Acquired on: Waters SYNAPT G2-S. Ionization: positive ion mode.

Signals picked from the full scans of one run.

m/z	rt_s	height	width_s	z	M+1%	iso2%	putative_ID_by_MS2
188.0709	263	6.2e5	16	1	10	1
146.0606	263	3.4e5	16	1	7	-
144.0810	263	1.0e5	16	1	10	-
118.0656	263	9.1e4	16	1	8	-
786.1612	263	7.1e4	47	1	31	8
808.1431	263	5.3e4	50	1	31	8
170.0612	263	4.1e4	16	1	12	-
227.0791	263	3.1e4	16	-	-	-
249.0609	263	2.6e4	16	-	-	-
159.0920	263	1.8e4	16	-	-	-
143.0729	263	1.8e4	16	-	-	-
142.0655	263	1.4e4	16	-	-	-
132.0811	263	1.4e4	16	-	-	-
830.1247	263	1.2e4	54	-	-	-
664.1697	266	2.4e5	12	1	23	12
686.1517	266	7.1e4	12	1	23	14
612.2972	266	1.8e4	17	1	30	-
439.1001	270	3.5e4	50	1	21	5
348.0697	270	3.2e4	59	1	12	-	C10H15N5O7P+
261.1299	270	2.5e4	16	-	-	-
708.1329	270	1.7e4	12	-	-	-
417.2445	275	4.8e4	14	-	-	-
592.8072	279	1.3e4	12	-	-	-
615.3467	279	1.3e4	17	2	68	-
497.1134	284	3.3e4	21	2	39	-
508.1044	284	2.5e4	17	2	38	-
428.0356	284	1.5e4	21	1	15	-
675.7733	287	1.5e4	17	2	79	-
664.7823	287	1.4e4	17	2	72	-
229.1545	296	2.3e4	24	1	13	-
404.1599	296	1.3e4	17	-	-	-
246.1807	299	4.9e4	24	1	12	-
519.1131	299	3.5e4	64	1	23	9
475.1245	299	2.6e4	64	1	23	9
207.1127	299	2.3e4	16	-	-	-
268.1627	299	2.1e4	24	1	16	-
588.1885	299	1.4e4	25	1	29	-
459.1459	299	1.3e4	12	-	-	-
136.0622	313	7.9e4	17	-	-	-
298.0962	313	6.9e4	17	1	14	-
320.0779	313	2.1e4	17	-	-	-
305.1569	322	3.7e4	21	1	13	-
622.3227	322	2.8e4	12	1	8	-
622.0712	322	2.0e4	12	2	92	-
675.7736	329	1.9e4	12	2	75	-
664.7809	329	1.4e4	12	2	81	-
295.0933	329	1.3e4	16	-	-	-
298.0963	338	2.6e4	17	-	-	-
246.1699	343	1.3e4	26	-	-	-
305.1569	346	6.5e4	17	1	11	-
304.1749	346	2.3e4	17	-	-	-
348.0696	351	3.2e4	21	1	12	-
407.1581	351	3.1e4	12	-	-	-
786.1614	351	2.5e4	21	1	26	-
439.1003	351	2.1e4	21	1	23	-
431.0959	367	1.8e4	22	1	27	-
214.9174	372	3.1e4	30	-	-	-
255.0647	372	2.6e4	22	1	16	-
133.0763	372	1.7e4	22	1	9	-
113.9641	372	1.6e4	51	-	-	-
285.0977	381	1.7e4	64	1	21	-
316.2113	402	1.7e4	21	1	16	-
492.1451	406	2.1e4	17	-	-	-
377.1446	411	1.7e5	16	1	18	3
399.1263	411	1.1e5	16	1	18	-
393.2084	415	3.2e4	21	-	-	-
777.6281	418	2.2e4	30	2	141	-
777.8792	423	3.6e4	30	2	52	-
428.1879	423	3.4e4	14	-	-	-
314.1832	423	1.6e4	12	-	-	-
431.0960	427	8.6e4	17	-	-	-
255.0648	427	8.5e4	17	-	-	-
519.1134	441	1.7e5	12	-	-	-
475.1241	441	1.3e5	12	-	-	-
758.9676	441	5.9e4	30	-	-	-
758.7669	441	5.7e4	26	-	-	-
759.1669	441	4.3e4	42	-	-	-
234.1487	441	2.9e4	16	1	13	-
759.3670	441	2.9e4	47	-	-	-
758.5668	441	2.7e4	21	1	51	-
660.7690	453	4.0e5	14	-	-	-
660.9121	453	3.6e5	14	-	-	-
660.6257	453	3.1e5	14	-	-	-
661.0557	453	2.5e5	14	-	-	-
679.0630	453	2.1e5	14	-	-	-
770.7293	453	2.0e5	14	-	-	-
679.2062	453	2.0e5	14	-	-	-
678.9194	453	1.6e5	14	-	-	-
770.5620	453	1.6e5	14	3	122	-
661.1985	453	1.6e5	14	-	-	-
578.2990	453	1.5e5	14	-	-	-
679.3491	453	1.5e5	18	-	-	-
578.4240	453	1.4e5	14	-	-	-
771.0632	453	1.3e5	14	-	-	-
660.4823	453	1.3e5	14	-	-	-
578.1738	453	1.2e5	14	-	-	-
792.0720	453	1.0e5	14	-	-	-
578.5492	453	9.3e4	14	-	-	-
594.3053	453	7.5e4	18	-	-	-
678.7764	453	7.0e4	14	-	-	-
770.3940	453	6.6e4	14	1	64	-
546.6213	453	3.7e4	14	-	-	-
642.3328	453	3.6e4	14	-	-	-
546.7880	453	3.6e4	14	-	-	-
791.7363	453	3.4e4	18	-	-	-
658.8353	453	3.3e4	14	2	71	-
621.3163	453	2.6e4	14	-	-	-
594.0554	453	2.2e4	14	-	-	-
594.8064	453	2.0e4	14	-	-	-
684.0620	453	1.9e4	14	-	-	-
551.2859	453	1.8e4	14	-	-	-
702.3557	453	1.6e4	30	-	-	-
684.3504	453	1.4e4	21	-	-	-
709.9304	457	8.5e4	14	-	-	-
791.9046	457	7.9e4	14	3	115	-
709.7872	457	6.6e4	14	-	-	-
710.2171	457	6.1e4	21	-	-	-
828.0852	457	4.2e4	14	-	-	-
710.3596	457	3.9e4	14	-	-	-
671.0598	457	3.5e4	18	-	-	-
478.2338	457	2.8e4	14	-	-	-
709.6438	457	2.7e4	18	-	-	-
827.9170	457	2.7e4	18	2	102	-
478.4849	457	2.2e4	14	-	-	-
621.4396	457	2.2e4	18	-	-	-
621.1908	457	1.6e4	14	-	-	-
782.3999	457	1.6e4	21	-	-	-
637.3083	457	1.6e4	14	3	102	-
308.2172	466	1.7e4	16	1	16	-
565.6000	471	3.5e4	16	3	113	-
236.1255	471	2.6e4	12	-	-	-
234.1483	487	2.2e4	21	1	16	-	C14H20NO2+
412.2466	487	1.2e4	17	-	-	-
316.2110	504	1.2e4	16	-	-	-
447.0909	513	7.7e4	17	1	22	-	C21H19O11+
271.0597	513	6.6e4	17	1	14	-
469.0727	513	1.6e4	26	-	-	-
234.1486	530	4.6e4	12	-	-	-
593.0580	530	1.3e4	16	-	-	-
592.8069	530	1.2e4	16	2	94	-
273.1668	538	1.2e4	21	-	-	-
129.1391	551	2.8e4	22	-	-	-
203.2229	551	2.1e4	22	-	-	-
112.1125	551	1.3e4	22	-	-	-
234.1488	560	4.4e4	21	-	-	-
615.3455	560	1.5e4	12	-	-	-
411.1979	564	2.2e5	17	1	18	-	C19H32NaO8+
549.2650	567	1.3e4	25	-	-	-
777.8797	572	1.1e5	26	-	-	-
793.3776	576	1.4e4	14	-	-	-
441.1143	581	1.3e5	13	-	-	-
759.3672	581	5.1e4	21	-	-	-
552.2580	585	2.2e4	31	-	-	-
568.3007	585	1.9e4	34	-	-	-
308.0909	585	1.3e4	27	-	-	-
513.2972	594	3.7e5	22	1	27	-
554.2735	598	2.4e4	26	1	38	-
576.2554	598	1.7e4	22	-	-	-
827.4033	598	1.4e4	22	-	-	-
848.4130	598	1.3e4	22	-	-	-
839.4079	603	1.8e4	13	-	-	-
478.2603	607	3.7e5	18	1	24	-
460.2500	607	2.3e5	18	1	26	-
494.2553	607	1.7e5	22	1	26	-
496.2702	607	1.5e5	18	1	24	-
512.2662	607	4.9e4	31	1	27	-
335.2359	607	4.7e4	18	-	-	-
536.2639	607	3.1e4	18	-	-	-
516.2968	607	2.4e4	65	-	-	-
458.2344	607	2.1e4	22	-	-	-
498.2867	612	8.6e5	31	1	26	7
337.2520	612	8.3e5	22	1	22	-
319.2413	612	2.3e5	22	-	-	-
208.0637	612	3.5e4	49	-	-	-
452.2788	612	3.5e4	22	-	-	-
288.1257	612	1.4e4	22	-	-	-
480.2765	616	6.1e6	22	1	33	9
538.2785	616	6.9e5	31	1	26	7
355.2622	616	3.9e5	18	1	23	3
450.2658	616	2.0e5	22	1	26	-	C25H40NO4S+
126.0224	616	1.8e5	26	1	3	3
502.2576	616	5.9e4	22	1	26	-
309.2566	616	3.8e4	18	1	23	-
161.1326	616	2.5e4	18	-	-	-
314.1413	616	2.4e4	18	1	18	-
300.1259	616	2.2e4	22	-	-	-
302.1412	616	1.2e4	27	1	20	-
536.2630	625	1.0e6	13	-	-	-
353.2466	625	3.9e5	13	-	-	-
448.2502	625	7.6e4	18	1	27	-
476.2450	625	6.8e4	18	1	31	-
325.2520	625	4.8e4	18	1	23	-
496.2711	629	5.0e6	13	1	30	-
478.2606	629	3.2e6	13	1	27	-
460.2502	629	1.8e6	13	1	26	-
335.2362	629	7.5e5	13	1	22	-
514.2812	629	2.8e5	13	-	-	-
317.2256	629	1.9e5	13	-	-	-
307.2412	629	5.8e4	13	-	-	-
235.1477	629	4.8e4	17	1	20	-
378.1721	629	4.8e4	22	-	-	-
253.1582	629	3.6e4	17	-	-	-
291.2099	629	2.2e4	17	1	25	-
249.1631	629	1.5e4	31	1	28	-
165.0699	634	8.4e4	27	-	-	-
169.1010	634	3.6e4	27	-	-	-
193.1009	634	2.6e4	27	-	-	-
197.1321	634	2.3e4	49	-	-	-
154.0764	634	1.3e4	27	-	-	-
462.2668	637	8.2e6	27	1	47	17
337.2519	637	1.8e6	27	1	23	3
319.2413	637	6.1e5	23	1	23	3
209.1323	637	3.1e5	23	1	15	-
227.1428	637	1.2e5	23	1	16	-
179.0852	637	9.1e4	27	1	20	-
141.0701	637	6.6e4	27	-	-	-
152.0622	637	6.0e4	27	-	-	-
462.5663	637	5.8e4	31	-	-	-
183.1166	637	5.6e4	27	1	18	-
128.0622	637	5.4e4	45	-	-	-
178.0776	637	5.1e4	27	-	-	-
153.0695	637	4.4e4	27	-	-	-
199.1477	637	4.2e4	31	1	19	-
293.2255	637	4.1e4	27	1	23	-
211.1475	637	4.1e4	31	1	18	-
155.0855	637	4.0e4	27	-	-	-
352.1566	637	3.7e4	31	1	24	-
354.1721	637	3.5e4	27	1	20	-
225.1636	637	3.5e4	31	1	22	-
295.2048	637	3.4e4	27	1	22	-
223.1480	637	3.4e4	45	-	-	-
368.1876	637	3.1e4	23	-	-	-
142.0770	637	3.0e4	27	-	-	-
194.1084	637	3.0e4	27	-	-	-
420.2187	637	2.9e4	27	1	26	-
157.1010	637	2.9e4	35	-	-	-
181.1009	637	2.8e4	27	-	-	-
593.3291	637	2.8e4	18	-	-	-
241.1582	637	2.7e4	45	1	20	-
463.3043	637	2.7e4	27	1	18	-
167.0855	637	2.7e4	27	-	-	-
366.1720	637	2.7e4	27	1	20	-
237.1632	637	2.5e4	27	-	-	-
227.1791	637	2.5e4	27	1	17	-
229.1582	637	2.4e4	31	1	19	-
463.1268	637	2.3e4	31	-	-	-
195.1161	637	2.1e4	31	-	-	-
115.0545	637	2.0e4	45	1	13	-
166.0752	637	1.9e4	27	-	-	-
277.1940	637	1.8e4	27	1	25	-
444.2551	637	1.7e4	27	-	-	-
295.2409	637	1.7e4	27	1	25	-
243.1738	637	1.7e4	31	-	-	-
463.2312	637	1.7e4	35	-	-	-
156.0922	637	1.6e4	27	-	-	-
463.0430	637	1.3e4	31	-	-	-
408.2183	637	1.3e4	35	-	-	-
463.0175	637	1.2e4	31	-	-	-
484.2473	646	4.0e4	25	1	30	-
395.2542	646	2.7e4	25	1	26	-
520.2681	652	1.8e5	31	1	27	-
539.2820	652	1.3e5	25	1	31	-
554.2515	652	6.8e4	47	1	29	14
502.2574	652	5.9e4	25	1	25	-
413.2647	652	5.2e4	25	1	26	-
560.2604	655	5.0e4	18	1	28	-
480.3107	655	1.8e4	22	-	-	-
536.2402	655	1.4e4	36	-	-	-
631.3449	659	1.6e5	22	1	35	-
520.3061	659	3.2e4	22	-	-	-
542.2501	659	3.1e4	22	-	-	-
447.2706	659	2.7e4	25	-	-	-
513.2802	659	1.3e4	18	-	-	-
412.2836	664	1.3e6	14	-	-	-
430.2937	664	3.8e5	14	1	15	-	C26H40NO4+
387.2516	664	1.8e5	13	1	23	-
369.2411	664	9.7e4	22	1	28	-
351.2308	664	5.5e4	18	1	25	-
309.2566	664	3.4e4	22	-	-	-
460.2500	664	3.1e4	22	1	33	-
313.2151	664	2.3e4	18	-	-	-
273.1839	664	2.0e4	27	-	-	-
578.3106	664	1.7e4	39	-	-	-
448.3057	664	1.7e4	31	-	-	-
333.2201	664	1.5e4	22	-	-	-
355.2622	668	2.4e6	18	1	23	3
373.2724	668	4.0e5	18	-	-	-
671.3373	668	3.0e5	18	1	34	10
476.2813	668	1.2e5	14	1	29	-
613.3345	668	1.2e5	14	-	-	-
411.3242	668	1.1e5	18	1	28	-
393.3138	668	8.1e4	22	1	28	-
478.2606	668	6.6e4	22	1	28	-
159.1170	668	6.5e4	18	1	12	-
429.3359	668	4.1e4	22	-	-	-
213.1635	668	3.9e4	22	1	17	-
185.1322	668	3.5e4	23	1	16	-
255.2100	668	3.1e4	18	-	-	-
173.1324	668	3.0e4	18	-	-	-
343.2621	668	3.0e4	27	-	-	-
365.2825	668	2.8e4	18	-	-	-
241.1947	668	2.7e4	22	1	19	-
487.3377	668	2.5e4	18	1	33	-
161.1325	668	2.5e4	36	-	-	-
341.2467	668	2.1e4	31	-	-	-
147.1169	668	1.8e4	36	-	-	-
469.3271	668	1.8e4	23	1	44	-
494.2914	668	1.7e4	23	-	-	-
505.3122	668	1.6e4	18	-	-	-
645.3230	668	1.6e4	27	-	-	-
131.0858	668	1.6e4	43	-	-	-
187.1479	668	1.6e4	61	-	-	-
536.2630	668	1.5e4	23	-	-	-
527.2963	668	1.4e4	23	-	-	-
518.2514	668	1.4e4	18	-	-	-
423.2873	668	1.3e4	70	1	31	-
133.1014	668	1.3e4	39	-	-	-
259.1686	668	1.2e4	27	-	-	-
254.1999	668	1.2e4	23	-	-	-
515.2943	668	1.2e4	23	-	-	-
353.2468	673	2.5e6	18	1	23	-
335.2362	673	9.8e5	18	1	22	-	C24H31O+
429.2601	673	8.7e5	18	1	23	-
431.2757	673	8.0e5	13	-	-	-
371.2570	673	7.9e5	14	1	23	-	C24H35O3+
317.2258	673	3.6e5	22	-	-	-
235.1478	673	2.0e5	22	-	-	-
271.1687	673	1.9e5	18	-	-	-
389.2675	673	1.9e5	27	-	-	-
165.0700	673	7.6e4	18	-	-	-
128.0623	673	6.7e4	23	-	-	-
285.1841	673	5.2e4	18	-	-	-
152.0623	673	5.1e4	18	-	-	-
169.1011	673	4.9e4	18	-	-	-
179.0853	673	4.5e4	22	-	-	-
225.1635	673	4.4e4	23	-	-	-
155.0855	673	4.3e4	18	-	-	-
153.0696	673	4.3e4	18	-	-	-
223.1479	673	4.3e4	23	-	-	-
193.1011	673	4.0e4	13	-	-	-
197.1321	673	3.8e4	23	-	-	-
307.2411	673	3.4e4	22	-	-	-
145.1013	673	3.4e4	23	1	14	-
178.0777	673	3.2e4	22	-	-	-
143.0855	673	3.2e4	23	-	-	-
181.1010	673	3.0e4	18	-	-	-
245.1532	673	3.0e4	18	-	-	-
195.1165	673	2.9e4	18	-	-	-
171.1167	673	2.8e4	23	-	-	-
249.1632	673	2.8e4	18	-	-	-
251.1789	673	2.3e4	23	1	27	-
325.2517	673	2.3e4	18	-	-	-
129.0692	673	2.3e4	23	-	-	-
239.1790	673	2.3e4	23	1	21	-
168.0810	673	2.1e4	27	-	-	-
426.3013	673	2.0e4	18	-	-	-
267.1737	673	1.8e4	18	-	-	-
571.3237	673	1.2e4	25	-	-	-
504.2737	677	3.3e5	22	1	26	8	C26H43NNaO5S+
486.2633	677	2.1e5	16	1	26	8
321.2566	677	6.3e4	36	-	-	-
382.2035	677	5.0e4	22	-	-	-
208.0638	677	4.2e4	18	-	-	-
126.0222	677	4.2e4	22	-	-	-
354.1725	677	3.5e4	22	-	-	-
201.1635	677	3.5e4	22	-	-	-
385.3088	677	3.2e4	18	-	-	-
215.1792	677	2.3e4	39	-	-	-
175.1480	677	2.0e4	36	-	-	-
299.1384	677	1.9e4	22	-	-	-
356.1874	677	1.5e4	39	-	-	-
189.1637	677	1.3e4	53	-	-	-
427.2828	677	1.2e4	53	-	-	-
464.2816	682	5.8e6	22	1	32	8
625.3557	682	6.2e4	13	-	-	-
647.3371	682	4.7e4	16	1	34	-
453.2981	682	2.7e4	52	1	31	-
301.2154	682	2.5e4	16	-	-	-
455.2762	682	1.4e4	16	-	-	-
435.2874	682	1.2e4	30	-	-	-
409.2727	682	1.2e4	43	-	-	-
522.2841	686	5.9e5	22	1	26	-
482.2916	686	2.2e5	18	1	26	-
399.3242	686	1.1e5	21	1	27	5
544.2658	686	8.1e4	25	1	27	-
417.3348	686	8.0e4	18	1	28	-
475.3378	686	5.8e4	21	1	29	-
437.3034	686	5.7e4	18	1	32	-
502.2965	686	5.0e4	18	1	36	-
457.3284	686	4.3e4	27	1	25	-
520.3067	686	1.8e4	30	-	-	-
467.3135	686	1.6e4	48	-	-	-
419.2929	686	1.6e4	36	-	-	-
373.2727	690	6.6e5	13	1	22	-
381.3139	690	9.2e4	16	1	27	-
319.2412	690	6.2e4	18	-	-	-
427.3188	690	5.4e4	16	-	-	-
409.3084	690	3.0e4	46	-	-	-
247.1687	690	2.3e4	16	-	-	-
497.2894	690	1.9e4	16	-	-	-
